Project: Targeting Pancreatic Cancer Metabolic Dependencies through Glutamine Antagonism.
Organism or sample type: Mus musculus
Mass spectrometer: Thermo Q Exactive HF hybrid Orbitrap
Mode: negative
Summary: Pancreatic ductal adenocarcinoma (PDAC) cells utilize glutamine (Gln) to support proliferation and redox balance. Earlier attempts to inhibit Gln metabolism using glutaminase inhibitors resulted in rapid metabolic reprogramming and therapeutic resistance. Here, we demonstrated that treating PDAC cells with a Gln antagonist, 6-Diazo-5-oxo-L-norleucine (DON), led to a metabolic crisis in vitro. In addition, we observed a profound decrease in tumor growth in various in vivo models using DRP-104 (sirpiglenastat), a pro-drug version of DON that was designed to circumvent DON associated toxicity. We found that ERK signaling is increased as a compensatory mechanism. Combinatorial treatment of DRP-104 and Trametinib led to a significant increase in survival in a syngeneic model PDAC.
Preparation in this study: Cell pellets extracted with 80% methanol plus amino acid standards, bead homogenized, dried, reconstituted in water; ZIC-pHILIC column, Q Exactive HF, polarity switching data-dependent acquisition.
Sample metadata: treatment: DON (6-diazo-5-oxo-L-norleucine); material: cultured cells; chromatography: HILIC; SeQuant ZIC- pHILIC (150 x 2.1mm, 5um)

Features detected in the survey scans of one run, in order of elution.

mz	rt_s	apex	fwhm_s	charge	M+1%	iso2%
78.0821	533	3.8e4	14	-	-	-
127.9833	534	1.0e5	12	-	-	-
152.9950	534	7.4e4	18	-	-	-
387.0795	534	7.3e4	11	1	13	-
122.0435	534	3.9e4	17	-	-	-
279.0979	534	3.9e4	24	-	-	-
404.1045	536	6.1e4	22	1	17	-
373.0911	536	6.0e4	22	-	-	-
152.9943	536	4.7e4	18	-	-	-
78.1046	536	4.0e4	15	-	-	-
157.1223	536	3.8e4	66	-	-	-
78.0928	536	3.8e4	5	-	-	-
121.9975	536	3.6e4	4	-	-	-
391.5698	536	3.1e4	17	-	-	-
187.0964	536	3.1e4	27	-	-	-
488.0788	536	2.6e4	34	-	-	-
143.0757	537	1.3e5	12	-	-	-
143.0134	537	1.1e5	6	-	-	-
134.8641	537	6.9e4	30	-	-	-
233.1411	537	6.5e4	12	-	-	-
233.0116	537	5.2e4	6	-	-	-
128.0348	539	1.2e5	57	-	-	-
116.0929	539	1.1e5	14	-	-	-
78.1043	539	2.7e4	8	-	-	-
78.1062	540	2.8e4	5	-	-	-
165.9781	541	4.3e4	29	-	-	-
78.0826	541	3.9e4	6	-	-	-
78.9578	541	3.2e4	78	-	-	-
281.9967	542	5.7e4	8	-	-	-
78.0936	542	3.9e4	7	-	-	-
78.1042	542	3.9e4	9	-	-	-
121.0808	542	3.6e4	15	-	-	-
516.1678	542	3.1e4	14	-	-	-
173.0448	542	2.7e4	28	-	-	-
238.1076	544	4.2e4	125	-	-	-
78.1049	544	3.2e4	16	-	-	-
94.9960	545	1.0e5	18	-	-	-
166.0918	545	7.5e4	18	-	-	-
91.0365	545	4.1e4	20	-	-	-
122.0437	545	3.5e4	14	-	-	-
78.0936	545	3.5e4	6	-	-	-
283.0804	545	3.2e4	19	-	-	-
121.9981	545	3.1e4	8	-	-	-
157.0500	545	2.7e4	8	-	-	-
493.1702	547	6.4e4	19	-	-	-
304.0655	548	1.7e5	16	1	9	-
128.0356	548	1.0e5	26	-	-	-
179.0341	548	8.1e4	19	-	-	-
225.9077	548	5.9e4	34	-	-	-
565.1738	548	5.1e4	14	1	20	-
216.9419	548	3.5e4	23	-	-	-
78.0825	548	3.3e4	12	-	-	-
91.0055	548	3.3e4	27	-	-	-
344.0578	548	3.2e4	21	-	-	-
195.9997	548	3.0e4	15	-	-	-
94.9629	549	1.0e5	16	-	-	-
127.9831	549	1.0e5	13	-	-	-
166.0152	549	7.2e4	16	-	-	-
122.0603	549	4.3e4	20	-	-	-
121.9994	549	3.4e4	7	-	-	-
91.0373	549	3.1e4	8	-	-	-
78.0940	549	2.9e4	7	-	-	-
114.0764	552	1.4e5	4	-	-	-
89.0415	552	6.9e4	20	-	-	-
122.0446	552	3.9e4	5	-	-	-
78.1056	552	3.8e4	7	-	-	-
78.0825	552	3.5e4	15	-	-	-
122.0001	552	3.4e4	13	-	-	-
165.9785	554	5.0e4	26	-	-	-
122.0222	554	4.5e4	11	-	-	-
120.0451	554	4.2e4	12	-	-	-
282.1676	555	4.0e4	8	-	-	-
78.0836	555	3.3e4	12	-	-	-
172.9156	555	2.9e4	12	-	-	-
122.0228	556	5.7e4	5	-	-	-
195.9991	556	5.6e4	79	-	-	-
122.0010	556	3.9e4	9	-	-	-
78.1060	556	3.6e4	7	-	-	-
78.0833	556	3.4e4	5	-	-	-
78.0947	556	3.2e4	13	-	-	-
288.0206	557	4.2e4	15	-	-	-
227.9055	557	3.4e4	41	-	-	-
114.0767	558	1.8e5	10	1	5	-
114.0334	558	1.2e5	6	-	-	-
94.9960	558	1.0e5	18	-	-	-
173.9565	558	6.9e4	39	-	-	-
120.0923	558	3.9e4	14	-	-	-
122.0241	558	3.7e4	13	-	-	-
169.0974	560	1.2e5	26	-	-	-
166.0917	560	7.1e4	21	-	-	-
122.0208	560	4.4e4	5	-	-	-
121.9986	560	3.5e4	6	-	-	-
172.9979	560	3.1e4	26	-	-	-
76.9810	560	2.6e4	44	-	-	-
145.0606	561	6.3e4	17	-	-	-
174.9538	561	4.8e4	22	-	-	-
122.0194	561	4.3e4	5	-	-	-
242.0789	561	4.2e4	16	-	-	-
149.0448	561	3.7e4	13	-	-	-
166.0141	562	7.0e4	21	-	-	-
122.0221	562	4.4e4	17	-	-	-
78.1050	562	3.3e4	8	-	-	-
327.0590	563	1.1e5	15	-	-	-
196.8659	565	1.0e5	192	-	-	-
367.1168	565	3.2e4	36	-	-	-
105.0180	566	9.7e4	20	-	-	-
212.0226	566	6.9e4	18	-	-	-
151.0599	566	5.4e4	14	-	-	-
157.1221	566	3.1e4	41	-	-	-
78.0941	566	2.9e4	8	-	-	-
392.1664	566	2.8e4	28	-	-	-
207.8292	566	2.6e4	26	-	-	-
175.0715	567	8.9e4	40	-	-	-
198.9793	567	3.9e4	16	-	-	-
106.0398	567	3.6e4	12	-	-	-
78.0828	567	3.0e4	15	-	-	-
259.1291	569	1.3e5	31	-	-	-
137.1032	572	1.1e5	27	-	-	-
190.1399	572	7.8e4	11	-	-	-
122.0229	572	4.6e4	18	-	-	-
259.0038	572	3.8e4	13	-	-	-
94.9625	573	9.6e4	9	-	-	-
228.0981	573	5.4e4	14	-	-	-
252.0675	573	4.1e4	21	-	-	-
165.9785	573	3.9e4	14	-	-	-
163.0389	573	3.5e4	14	-	-	-
229.0473	573	3.4e4	11	-	-	-
409.1222	573	3.1e4	12	-	-	-
415.1304	573	3.1e4	16	-	-	-
78.0835	573	2.7e4	8	-	-	-
383.1211	574	1.5e5	14	1	16	-
216.0982	574	5.0e4	18	-	-	-
242.0401	574	4.7e4	22	-	-	-
283.0675	574	4.0e4	18	-	-	-
78.0947	574	3.0e4	14	-	-	-
122.0003	574	2.7e4	10	-	-	-
172.0696	574	2.6e4	8	-	-	-
401.1804	575	1.5e5	17	1	7	87
246.1087	575	5.4e4	17	-	-	-
422.1767	575	5.3e4	21	-	-	-
78.1058	575	3.4e4	14	-	-	-
157.0501	575	3.0e4	22	-	-	-
205.0822	576	1.7e5	18	1	5	-
190.0718	576	3.3e4	16	-	-	-
122.0441	576	2.9e4	10	-	-	-
78.0834	578	3.1e4	9	-	-	-
78.0952	578	2.8e4	14	-	-	-
89.0415	579	6.0e4	49	-	-	-
195.9993	579	5.1e4	16	-	-	-
78.1062	579	2.8e4	14	-	-	-
122.0011	582	3.0e4	14	-	-	-
122.0238	583	4.2e4	5	-	-	-
78.1062	583	2.9e4	9	-	-	-
203.0914	583	2.9e4	15	-	-	-
134.8641	584	9.3e4	47	-	-	-
203.8335	585	8.5e4	60	-	-	-
241.0932	585	5.7e4	19	-	-	-
173.0445	585	2.9e4	83	-	-	-
162.0399	585	2.8e4	16	-	-	-
166.0927	587	6.3e4	22	-	-	-
128.0337	587	5.1e4	21	-	-	-
91.0369	587	3.4e4	10	-	-	-
179.0557	587	3.3e4	26	-	-	-
122.0021	587	2.8e4	13	-	-	-
96.9761	588	1.1e5	104	-	-	-
128.0352	588	9.3e4	13	-	-	-
290.0872	588	8.2e4	18	1	10	-
287.0511	588	6.8e4	15	-	-	-
122.0242	588	4.1e4	6	-	-	-
172.9983	588	3.4e4	24	-	-	-
122.0460	588	2.9e4	23	-	-	-
76.9812	588	2.7e4	27	-	-	-
121.0282	589	9.0e4	61	-	-	-
111.0186	589	7.2e4	14	-	-	-
78.9579	589	3.9e4	32	-	-	-
122.0240	590	4.5e4	8	-	-	-
201.0759	590	3.1e4	46	-	-	-
94.9957	592	8.2e4	11	-	-	-
171.0764	592	4.6e4	13	-	-	-
202.0711	592	3.4e4	11	-	-	-
78.1056	592	2.8e4	5	-	-	-
91.0362	592	2.7e4	10	-	-	-
127.9828	593	1.1e5	25	-	-	-
94.9624	593	1.0e5	9	-	-	-
166.0140	593	6.3e4	9	-	-	-
166.0911	593	5.2e4	11	-	-	-
172.9164	593	3.4e4	22	-	-	-
76.9567	593	2.6e4	29	-	-	-
129.0122	594	9.1e4	44	1	10	-
168.0493	594	7.2e4	66	-	-	-
239.0027	594	4.9e4	15	-	-	-
165.9781	594	3.5e4	31	-	-	-
94.9964	596	1.1e5	6	-	-	-
75.0076	596	4.8e4	20	-	-	-
127.9818	596	4.8e4	8	-	-	-
162.9589	596	3.4e4	24	-	-	-
78.0836	596	2.9e4	18	-	-	-
78.0948	596	2.7e4	11	-	-	-
128.0357	597	8.4e4	6	-	-	-
135.0007	597	5.9e4	11	-	-	-
